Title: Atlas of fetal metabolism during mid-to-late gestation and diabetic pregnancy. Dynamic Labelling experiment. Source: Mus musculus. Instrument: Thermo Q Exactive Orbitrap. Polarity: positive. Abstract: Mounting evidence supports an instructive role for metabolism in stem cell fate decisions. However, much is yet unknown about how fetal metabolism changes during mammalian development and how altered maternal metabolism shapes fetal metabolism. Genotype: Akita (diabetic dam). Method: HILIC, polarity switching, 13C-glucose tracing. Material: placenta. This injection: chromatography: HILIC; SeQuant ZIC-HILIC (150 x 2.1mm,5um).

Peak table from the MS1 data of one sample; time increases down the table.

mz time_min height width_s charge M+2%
245.1597 5.14 1.1e4 20 - -
126.0547 5.14 1.0e4 50 - -
678.2874 5.14 9.8e3 13 - -
239.1477 5.14 7.6e3 50 - -
155.0421 5.19 8.1e4 20 - -
178.0856 5.19 3.2e4 17 - -
171.0894 5.19 2.5e4 17 - -
126.1022 5.19 2.5e4 17 - -
163.1322 5.19 2.0e4 53 - -
308.0052 5.19 1.8e4 13 - -
125.0708 5.19 1.7e4 27 - -
194.1016 5.19 8.1e3 17 - -
276.1623 5.19 7.8e3 13 - -
268.0130 5.19 7.8e3 13 - -
177.0240 5.19 6.8e3 13 - -
159.0271 5.19 6.4e3 20 - -
292.1739 5.19 6.4e3 13 - -
113.0476 5.19 6.0e3 13 - -
161.0957 5.19 4.7e3 30 - -
288.0551 5.19 4.1e3 13 - -
273.1069 5.19 4.1e3 17 - -
244.0917 5.25 8.1e4 20 1 -
109.0761 5.25 3.1e4 20 - -
202.0420 5.25 2.7e4 17 - -
282.0474 5.25 2.6e4 17 - -
183.0427 5.25 2.2e4 20 - -
236.0718 5.25 2.1e4 34 - -
192.0736 5.25 2.1e4 17 - -
230.1376 5.25 1.6e4 27 - -
168.0650 5.25 1.6e4 37 - -
477.1603 5.25 1.6e4 13 - -
170.0843 5.25 1.5e4 13 - -
113.1091 5.25 1.5e4 47 - -
272.0786 5.25 1.4e4 21 - -
120.0807 5.25 1.3e4 21 - -
373.9768 5.25 1.2e4 13 - -
240.1414 5.25 1.1e4 50 - -
322.1851 5.25 9.5e3 17 - -
96.0810 5.25 8.6e3 14 - -
192.1012 5.25 8.5e3 20 - -
233.0413 5.25 8.5e3 13 - -
228.1221 5.25 8.2e3 17 - -
111.0441 5.25 6.7e3 27 - -
177.0751 5.25 6.1e3 13 - -
99.0442 5.25 4.8e3 21 - -
162.0496 5.31 7.3e4 17 - -
786.1604 5.31 3.8e4 24 1 -
204.1330 5.31 3.2e4 24 - -
187.0570 5.31 2.9e4 17 - -
126.0216 5.31 2.0e4 21 - -
209.0548 5.31 1.6e4 18 - -
181.0077 5.31 1.4e4 37 - -
212.0804 5.31 9.8e3 21 - -
289.0393 5.31 8.7e3 18 - -
251.0534 5.31 8.6e3 21 - -
343.1594 5.31 7.2e3 13 - -
212.1109 5.31 7.1e3 30 - -
110.0964 5.31 6.9e3 47 - -
218.0933 5.31 6.5e3 17 - -
117.0907 5.31 5.6e3 43 - -
298.1634 5.31 5.3e3 17 - -
180.0780 5.31 5.0e3 13 - -
88.0396 5.31 4.5e3 21 - -
181.1217 5.31 4.5e3 27 - -
335.1558 5.31 4.0e3 18 - -
417.2434 5.31 3.3e3 13 - -
126.0659 5.36 3.3e4 14 - -
104.1071 5.36 3.2e4 56 - -
180.1012 5.36 2.8e4 24 - -
122.0961 5.36 2.3e4 40 - -
245.0757 5.36 2.1e4 21 - -
111.0553 5.36 1.4e4 53 - -
258.1074 5.36 1.4e4 18 - -
203.0519 5.36 1.4e4 21 - -
274.1382 5.36 1.1e4 18 - -
204.0969 5.36 8.9e3 21 - -
302.1582 5.36 8.9e3 20 - -
132.0652 5.36 8.1e3 47 - -
187.1071 5.36 7.6e3 27 - -
154.0969 5.36 7.2e3 18 - -
144.1378 5.36 7.1e3 27 - -
808.1405 5.36 6.2e3 17 - -
232.1102 5.36 6.1e3 18 - -
113.0709 5.36 5.2e3 30 - -
218.1013 5.36 4.2e3 17 - -
190.0119 5.43 5.6e4 17 - -
146.1170 5.43 5.5e4 17 - -
112.1153 5.43 2.3e4 47 - -
155.1061 5.43 2.1e4 53 - -
112.1176 5.43 1.1e4 24 - -
96.0891 5.43 9.3e3 53 - -
143.0391 5.43 8.9e3 43 - -
175.0353 5.43 8.6e3 14 - -
244.9316 5.43 7.2e3 24 - -
154.0857 5.43 6.7e3 43 - -
167.1061 5.43 5.2e3 27 - -
155.0697 5.43 4.4e3 24 - -
234.1841 5.43 4.2e3 30 - -
121.0315 5.48 6.5e4 20 - -
196.0961 5.48 6.4e4 23 - -
